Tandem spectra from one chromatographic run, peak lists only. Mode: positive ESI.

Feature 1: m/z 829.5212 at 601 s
strong (>30%): 829.5200
medium (5-30%): 255.2312 227.2008 184.0728
weak (<5%): 256.2348 283.2625 481.2643 199.1696 228.2056 311.2955 133.0861 171.1375 146.9821 437.2374

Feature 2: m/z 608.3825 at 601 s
strong (>30%): 608.3825 227.2003
medium (5-30%): 228.2038

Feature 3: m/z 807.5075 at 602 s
strong (>30%): 184.0730 807.5067
medium (5-30%): 255.2316 227.2000 621.4858
weak (<5%): 185.0764 146.9810 804.5494

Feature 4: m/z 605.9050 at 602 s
strong (>30%): 227.2009
medium (5-30%): 228.2017 255.2329
weak (<5%): 199.1685 183.1767

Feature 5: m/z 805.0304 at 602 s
strong (>30%): 184.0730
medium (5-30%): 255.2316 227.1997 621.4856 745.4769 146.9818
weak (<5%): 185.0759

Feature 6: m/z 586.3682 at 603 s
strong (>30%): 586.3683
medium (5-30%): 227.2001
weak (<5%): 228.2039 255.2340 199.1694

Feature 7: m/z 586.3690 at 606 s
strong (>30%): 227.2005 586.3670
medium (5-30%): 228.1990 227.1719

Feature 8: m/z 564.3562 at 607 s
strong (>30%): 564.3583
medium (5-30%): 227.1999 310.3104 282.2851 561.3914 228.2063 264.2696
weak (<5%): 255.2385

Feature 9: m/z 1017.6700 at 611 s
strong (>30%): 1017.6690
medium (5-30%): 227.1999
weak (<5%): 228.2044 255.2283 199.1653 283.2641 1013.7164 930.5692 256.2325 133.0858 184.0748 932.0850 931.0825 933.0847

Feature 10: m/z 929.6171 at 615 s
strong (>30%): 929.6165 184.0730 227.2000 255.2326
medium (5-30%): 283.2642 171.1364 305.9768 760.5828 228.2013 761.5912 199.1714 256.2357 629.5582 782.5688

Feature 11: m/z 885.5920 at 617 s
strong (>30%): 885.5906 305.9812
medium (5-30%): 227.1990 627.5373 882.4865 171.1380 199.1698 255.2316 883.4927 341.3052 613.5612 307.3011 184.0724 283.2606

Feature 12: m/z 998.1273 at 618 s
strong (>30%): 998.1301
medium (5-30%): 283.2629 227.2001 255.2308 995.6516
weak (<5%): 133.0852 311.2956 996.1457 284.2675 228.2019 199.1696 910.5845 256.2345 995.1432

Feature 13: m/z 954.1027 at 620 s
strong (>30%): 954.1020
medium (5-30%): 227.2003 283.2628 255.2311 228.2021
weak (<5%): 284.2653 951.6234 133.0862 952.1205 256.2354 951.1264 199.1698 177.1112 311.2929

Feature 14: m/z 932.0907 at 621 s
strong (>30%): 932.0906
medium (5-30%): 227.2006 283.2631 255.2316 284.2660
weak (<5%): 228.2039 184.0739 133.0852 929.6096 256.2355 930.1086 929.1104 305.9781 930.5734

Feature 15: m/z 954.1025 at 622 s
strong (>30%): 954.1016
medium (5-30%): 283.2617 227.2005 255.2306 284.2657
weak (<5%): 199.1681 311.2939 228.2040 951.6262 133.0850 951.1203 952.1163 256.2356 481.2579

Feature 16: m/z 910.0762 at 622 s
strong (>30%): 910.0756
medium (5-30%): 283.2635 227.2003 255.2315 284.2672
weak (<5%): 228.2046 256.2336 907.6033 283.0180 133.0857 907.0980 908.0862 908.5590 89.0601

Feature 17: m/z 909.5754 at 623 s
strong (>30%): 909.5759
medium (5-30%): 283.2628 227.2008 255.2320 284.2654
weak (<5%): 228.2036 256.2357 907.5905 907.0924 283.0197 133.0862 311.2962 393.2096 199.1687

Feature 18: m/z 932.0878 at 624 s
strong (>30%): 932.0895
medium (5-30%): 283.2622 227.2000 255.2316 311.2957 184.0732 284.2669
weak (<5%): 929.6067 228.2027 256.2357 199.1674 481.2593 760.5862 133.0874

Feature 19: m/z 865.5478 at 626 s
strong (>30%): 865.5488
medium (5-30%): 283.2627 227.2004 255.2301
weak (<5%): 284.2649 228.2037 184.0740 256.2355 311.2934 863.0653 199.1663 393.2094 133.0854 863.5727

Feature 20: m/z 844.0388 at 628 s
strong (>30%): 844.0378
medium (5-30%): 283.2636 227.1998 255.2315
weak (<5%): 184.0738 284.2684 228.2035 311.2958 199.1677 133.0853 841.5508 780.5554 256.2354 393.2097

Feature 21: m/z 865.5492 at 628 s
strong (>30%): 865.5490
medium (5-30%): 283.2629 227.2004 255.2314 184.0722
weak (<5%): 311.2925 199.1704 284.2684 228.2043 133.0855 627.5383 256.2343 481.2616 305.1577

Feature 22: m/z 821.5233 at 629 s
strong (>30%): 821.5225 184.0727
medium (5-30%): 283.2627 227.2005 255.2315
weak (<5%): 284.2687 311.2943 228.2043 256.2340 185.0773 133.0847 183.1741 199.1703

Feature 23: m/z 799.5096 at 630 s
strong (>30%): 799.5098 184.0730
medium (5-30%): 283.2627 227.1991 255.2317 185.0761 655.5639 796.6088
weak (<5%): 284.2698

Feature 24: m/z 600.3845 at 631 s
strong (>30%): 600.3842
medium (5-30%): 255.2316 227.1997
weak (<5%): 228.2027 256.2391 109.1004

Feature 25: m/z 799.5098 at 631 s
strong (>30%): 799.5109 184.0731
medium (5-30%): 283.2632 227.1997 255.2316 185.0769 655.5623
weak (<5%): 796.6112 654.5499 199.1694 284.2678 656.5652

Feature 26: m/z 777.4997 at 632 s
strong (>30%): 184.0732 777.4969 146.9817
medium (5-30%): 721.4773 597.4849 575.5044 723.4929 283.2623 722.4788 227.2018 599.4994 385.2740 598.4929 577.5179

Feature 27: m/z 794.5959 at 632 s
strong (>30%): 184.0730
medium (5-30%): 653.5507 654.5542 794.6062 283.2635 185.0754

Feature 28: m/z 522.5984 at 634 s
strong (>30%): 522.5974
medium (5-30%): 184.0733 520.5786
weak (<5%): 270.3175 381.3336

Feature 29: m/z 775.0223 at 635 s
strong (>30%): 184.0731
medium (5-30%): 146.9813 185.0756 385.2729 721.4806 597.4862

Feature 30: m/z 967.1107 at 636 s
strong (>30%): 967.1108 227.2004
medium (5-30%): 171.1385 199.1676 228.2050 964.6362
weak (<5%): 965.1422 964.1365 183.1743 184.0721 172.1433 963.6544 965.5952

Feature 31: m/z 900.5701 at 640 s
strong (>30%): 900.5704 227.2007
medium (5-30%): 171.1375 228.2049 199.1697
weak (<5%): 898.5845 898.0988 184.0721 172.1430 183.1756

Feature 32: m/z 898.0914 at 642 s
strong (>30%): 227.2001 171.1382
medium (5-30%): 228.2033 199.1663 255.2333 898.0815 184.0726 172.1418

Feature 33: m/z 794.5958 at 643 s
strong (>30%): 184.0728
medium (5-30%): 653.5499 654.5529 794.6050 185.0751

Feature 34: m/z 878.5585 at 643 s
strong (>30%): 878.5576 305.9811 227.2004
medium (5-30%): 171.1385 874.6082 306.9816 228.2051 199.1689
weak (<5%): 283.9981 575.5039 875.1051 255.2351 184.0741 172.1414

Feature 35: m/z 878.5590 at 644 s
strong (>30%): 878.5566 305.9802
medium (5-30%): 227.2009 171.1381 874.6002 228.2034 575.5076 283.9973 605.5505 306.9819
weak (<5%): 184.0739 875.1030 172.1434 199.1681

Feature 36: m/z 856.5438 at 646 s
strong (>30%): 856.5438 227.2005
medium (5-30%): 171.1374 184.0736 283.9992 228.2029
weak (<5%): 268.0060 575.5048 199.1712 854.0717 172.1428 854.5860 437.2409 305.9822

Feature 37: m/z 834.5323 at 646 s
strong (>30%): 834.5332 184.0732 227.2004
medium (5-30%): 228.2055 171.1389 651.5380
weak (<5%): 146.9819 832.5747 575.5032 185.0731 199.1678 652.5351 255.2315 649.5139

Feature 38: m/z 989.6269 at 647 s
strong (>30%): 989.6307
medium (5-30%): 227.2000 311.2931 283.2627 255.2315 312.2959
weak (<5%): 987.1633 987.6475 256.2326 133.0871 901.5740 284.2648 228.1982 177.1132

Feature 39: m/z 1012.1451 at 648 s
strong (>30%): 1012.1446
medium (5-30%): 311.2954 227.2015 283.2639 255.2328 312.2993
weak (<5%): 133.0858 1010.1717 924.5925 1009.6669 228.2032 924.0721 1010.1244 1009.1632

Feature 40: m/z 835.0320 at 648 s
strong (>30%): 835.0322 184.0738 227.1999
medium (5-30%): 171.1369 146.9804 651.5366 185.0770 832.5729
weak (<5%): 775.5314 228.2007 199.1685 780.5399 650.5219 776.5443

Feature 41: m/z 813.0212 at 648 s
strong (>30%): 184.0731
medium (5-30%): 813.0184 185.0770 810.6018
weak (<5%): 227.2012

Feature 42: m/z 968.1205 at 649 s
strong (>30%): 968.1188
medium (5-30%): 227.2001 311.2937 255.2303 283.2622 965.6366
weak (<5%): 312.2965 965.1375 228.1993 525.2870 284.2634 133.0856 880.5664 966.1430

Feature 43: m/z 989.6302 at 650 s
strong (>30%): 989.6298
medium (5-30%): 227.2005 311.2932 133.0858 283.2637 255.2309 902.0781 987.6490 901.5711 902.5826
weak (<5%): 312.2978 987.1578 228.1994 481.2584

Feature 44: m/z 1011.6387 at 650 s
strong (>30%): 1011.6462 924.0908
medium (5-30%): 311.2946 923.5920 924.5926 227.1996 925.0942 312.2992 1009.6675 569.3184 283.2567 133.0880
weak (<5%): 946.0981 925.6004

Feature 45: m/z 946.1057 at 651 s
strong (>30%): 946.1055
medium (5-30%): 227.2011 311.2946 780.5507 255.2313 283.2615
weak (<5%): 228.2044 782.5734 312.2980 943.6104 781.5533 943.1246 133.0843 284.2659

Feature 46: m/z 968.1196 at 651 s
strong (>30%): 968.1183
medium (5-30%): 311.2948 227.2005 283.2624 880.5684
weak (<5%): 965.6396 255.2348 312.3022 880.0707 228.2029 966.1407 881.0775 256.2313 393.2080

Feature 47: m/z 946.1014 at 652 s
strong (>30%): 946.1052
medium (5-30%): 311.2955 227.2000 255.2304 780.5516
weak (<5%): 283.2628 312.2971 133.0847 943.6116 228.2039 858.0560 858.5601 782.5668 944.1351

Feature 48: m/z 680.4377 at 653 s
strong (>30%): 680.4372
medium (5-30%): 227.2012 283.2628 255.2339
weak (<5%): 228.2040 677.4171 678.4119 284.2739

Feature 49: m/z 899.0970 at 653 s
strong (>30%): 311.2942 227.2001 283.2620
medium (5-30%): 255.2322 312.2972 133.0851 899.1074 228.2060 284.2664 813.5305 814.0187 177.1102 313.3010 89.0607

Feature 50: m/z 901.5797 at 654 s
strong (>30%): 901.5774
medium (5-30%): 227.2007 311.2950 283.2631 312.2998 255.2302
weak (<5%): 228.2032 814.0370 133.0856 899.1061 899.5959 305.9804 393.2095 813.5214

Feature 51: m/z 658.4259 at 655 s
strong (>30%): 658.4260
medium (5-30%): 283.2637 227.2013
weak (<5%): 255.2307 228.2036 284.2637 656.5934 655.4338

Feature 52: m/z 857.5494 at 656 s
strong (>30%): 857.5516
medium (5-30%): 311.2957 227.2000
weak (<5%): 283.2643 255.2297 312.2977 228.2049 283.9962 855.5714 133.0842 184.0743 305.9774 256.2292 183.1773

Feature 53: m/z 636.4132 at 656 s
strong (>30%): 636.4138
medium (5-30%): 283.2644 227.1997
weak (<5%): 255.2299 250.2527 262.2548 228.2054 264.2711 256.2335 282.3179 95.0843

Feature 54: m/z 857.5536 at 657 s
strong (>30%): 857.5522
medium (5-30%): 311.2953 227.2009
weak (<5%): 255.2323 312.2967 283.2636 283.9980 256.2343 855.5849 184.0728 133.0849 228.2037 109.1031 437.2320

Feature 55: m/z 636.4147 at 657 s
strong (>30%): 636.4141
medium (5-30%): 262.2527 227.1992 283.2637 250.2514
weak (<5%): 311.2969 199.1692 115.9643 466.5233 633.4673

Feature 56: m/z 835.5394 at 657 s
strong (>30%): 835.5378
medium (5-30%): 227.2005 184.0750 311.2956 283.2641 255.2329
weak (<5%): 312.2950 833.5634 228.2058 780.5533 146.9814 437.2358 575.5032 393.2082

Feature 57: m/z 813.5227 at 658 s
strong (>30%): 813.5264 184.0732
medium (5-30%): 311.2964 227.2003 185.0768 283.2642 255.2320
weak (<5%): 810.5964 146.9806

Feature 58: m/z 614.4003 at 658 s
strong (>30%): 614.3996
medium (5-30%): 227.1984 283.2617
weak (<5%): 284.2641 255.2285

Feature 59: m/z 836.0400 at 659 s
strong (>30%): 836.0391
medium (5-30%): 311.2935 227.1999 184.0734
weak (<5%): 255.2321 312.2983 283.2623 780.5535 228.2046 133.0854 833.5263 284.2644 721.4836 256.2350

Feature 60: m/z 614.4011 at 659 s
strong (>30%): 614.4000
medium (5-30%): 227.1994
weak (<5%): 283.2626

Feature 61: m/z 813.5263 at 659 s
strong (>30%): 813.5270 184.0727
medium (5-30%): 227.2006 311.2938 283.2621
weak (<5%): 255.2342 312.2989 185.0765 757.5059 810.5997

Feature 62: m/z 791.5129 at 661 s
strong (>30%): 184.0732 791.5117
medium (5-30%): 729.4811 227.1999 146.9813 788.5568 653.5560 311.2932 730.4848 185.0771 789.5600 605.4866
weak (<5%): 733.5126

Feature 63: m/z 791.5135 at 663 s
strong (>30%): 184.0732 791.5145
medium (5-30%): 729.4822 146.9813 788.5538 730.4809 789.5589 185.0759 311.2964 653.5504 605.4918
weak (<5%): 227.2009

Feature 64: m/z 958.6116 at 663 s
strong (>30%): 958.6111
medium (5-30%): 227.2004 255.2323 199.1699 171.1396
weak (<5%): 956.6364 956.1254 200.1740 788.5568 228.2080 256.2347 790.5565 791.5067 729.4860

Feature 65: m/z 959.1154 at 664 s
strong (>30%): 959.1176
medium (5-30%): 227.2001 255.2316 171.1369 199.1694
weak (<5%): 729.4952 256.2310 788.5588 283.2656 228.2028 893.0681 789.5450 956.5948 792.0410

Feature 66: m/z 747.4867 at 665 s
strong (>30%): 184.0729 747.4863
medium (5-30%): 603.5351 604.5406 744.5888 361.2748 185.0771
weak (<5%): 265.2520

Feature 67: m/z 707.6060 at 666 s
strong (>30%): 707.6051
medium (5-30%): 705.5894 184.0751 705.8101 703.9693 704.4649 705.4584

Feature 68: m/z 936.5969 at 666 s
strong (>30%): 936.5987
medium (5-30%): 227.2006 255.2307 199.1659 171.1363 934.1230 228.2039
weak (<5%): 932.6408 256.2350 934.5596 934.6162 311.2913 326.0611 184.0719

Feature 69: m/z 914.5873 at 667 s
strong (>30%): 914.5836
medium (5-30%): 227.2002 255.2326 199.1656 171.1346
weak (<5%): 912.0991 228.2015 256.2369 912.6020 780.5626 305.9734 146.9814 200.1727 913.0871

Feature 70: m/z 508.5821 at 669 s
strong (>30%): 508.5811
medium (5-30%): 282.2811 254.2461 506.5429
weak (<5%): 271.2730 299.3066 253.2646 255.2485 256.2648 226.2232 270.3163 283.2893 281.2963

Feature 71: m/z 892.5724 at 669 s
strong (>30%): 892.5746
medium (5-30%): 227.2015 255.2306 305.9788 199.1669
weak (<5%): 184.0771 283.2618 889.4762 171.1390 888.4797 306.9843 890.4863 890.5864 172.1430

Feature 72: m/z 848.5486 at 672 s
strong (>30%): 848.5463
medium (5-30%): 227.1994 780.5518 782.5671 146.9814 255.2306 781.5541
weak (<5%): 171.1369 722.4785 721.4784 199.1696 788.5645 597.4960 723.4802

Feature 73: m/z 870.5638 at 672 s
strong (>30%): 870.5567
medium (5-30%): 227.2007 184.0724 255.2356 199.1634 171.1376 867.7003
weak (<5%): 867.5532 867.4926 305.9832 791.4948 806.5582

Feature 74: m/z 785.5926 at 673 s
strong (>30%): 184.0731
medium (5-30%): 782.5663 146.9815 783.5687 723.4937 599.4974 729.4803 185.0761 724.4951 577.5186 600.5042
weak (<5%): 783.0062

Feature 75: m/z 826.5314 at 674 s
strong (>30%): 826.5334
medium (5-30%): 184.0726 227.2019 183.1776 824.5257 255.2314 647.5042 228.2059 823.5272 171.1353

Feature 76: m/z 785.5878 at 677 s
strong (>30%): 184.0732
medium (5-30%): 782.5665 146.9810 723.4916 729.4852 783.5677 599.4990 577.5194 783.0085 724.4974 600.5021 185.0770

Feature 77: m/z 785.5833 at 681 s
strong (>30%): 184.0729
medium (5-30%): 146.9810 782.5684 783.5707 599.4975 729.4823 723.4907 724.4970 577.5180 185.0760 600.5018 783.0115 578.5234
weak (<5%): 785.5825

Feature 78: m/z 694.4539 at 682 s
strong (>30%): 694.4542
medium (5-30%): 560.5045 227.2011 311.2932 691.4326
weak (<5%): 691.7638 561.4999

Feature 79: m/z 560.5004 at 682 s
strong (>30%): 560.5010
medium (5-30%): 559.5140

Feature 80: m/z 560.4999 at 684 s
strong (>30%): 560.5046 559.5156
weak (<5%): 560.3879

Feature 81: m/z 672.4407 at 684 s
strong (>30%): 672.4420
medium (5-30%): 311.2942 227.2011
weak (<5%): 669.4203 670.4258 648.1122 312.2998

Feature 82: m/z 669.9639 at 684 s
strong (>30%): 227.1999 311.2956 667.4000 667.4659
medium (5-30%): 622.0180 668.3931

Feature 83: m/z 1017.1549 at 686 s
strong (>30%): 1017.1536 227.1991
medium (5-30%): 938.1036 937.6014 228.2021 1014.6785 938.6132
weak (<5%): 255.2364 871.5605 311.2884 1015.1768 487.3275

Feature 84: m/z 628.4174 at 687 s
strong (>30%): 628.4178
medium (5-30%): 311.2940 227.2000
weak (<5%): 228.2077 625.4015 264.2662 133.0850 625.0335

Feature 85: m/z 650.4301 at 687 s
strong (>30%): 648.1022 648.4389 264.2688 648.7751 647.7584 647.4219
medium (5-30%): 282.2780 265.2693 650.4253 632.6326 252.2695 337.1006
weak (<5%): 266.2758 614.6312

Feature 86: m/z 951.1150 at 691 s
strong (>30%): 951.1152 227.2000
medium (5-30%): 780.5519 782.5638 228.2038 871.5705 872.0605 781.5521
weak (<5%): 183.1744 872.5701 723.4942 783.5657 146.9814 948.1316

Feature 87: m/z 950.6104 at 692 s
strong (>30%): 950.6126
medium (5-30%): 227.1987 780.5493 782.5715 783.5695 721.4714 228.2048 199.1673 781.5547
weak (<5%): 872.0668 723.4938 146.9813 255.2323 871.5623

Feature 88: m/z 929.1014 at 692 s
strong (>30%): 929.1011
medium (5-30%): 227.1985 184.0742 850.0590 849.5474 255.2313
weak (<5%): 228.2058 850.5521 758.5566 926.6310 926.5904 199.1709 760.5743 780.5411

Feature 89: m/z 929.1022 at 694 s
strong (>30%): 929.1019
medium (5-30%): 227.2008 184.0726 255.2326
weak (<5%): 228.2017 849.5456 199.1685 926.6253 760.5839 850.0585 926.1237 305.9812 758.5665 146.9803

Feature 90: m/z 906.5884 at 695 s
strong (>30%): 906.5861 227.2002
weak (<5%): 228.2047 283.0222 199.1682 904.5865 827.5516 828.0537 663.4183 305.9830 904.0999

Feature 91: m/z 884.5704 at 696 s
strong (>30%): 884.5734
medium (5-30%): 227.2001 305.9817 882.4966 881.4771
weak (<5%): 199.1689 228.1993

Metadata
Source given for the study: food metagenome
Instrument: maXis
Extract: ethanol
Method: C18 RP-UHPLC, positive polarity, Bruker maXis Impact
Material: honey maple turkey
Study: GFOP - Food - Plate5 meat
Tags: Global FoodOmics, food, metabolome, meat, raw, microbiome
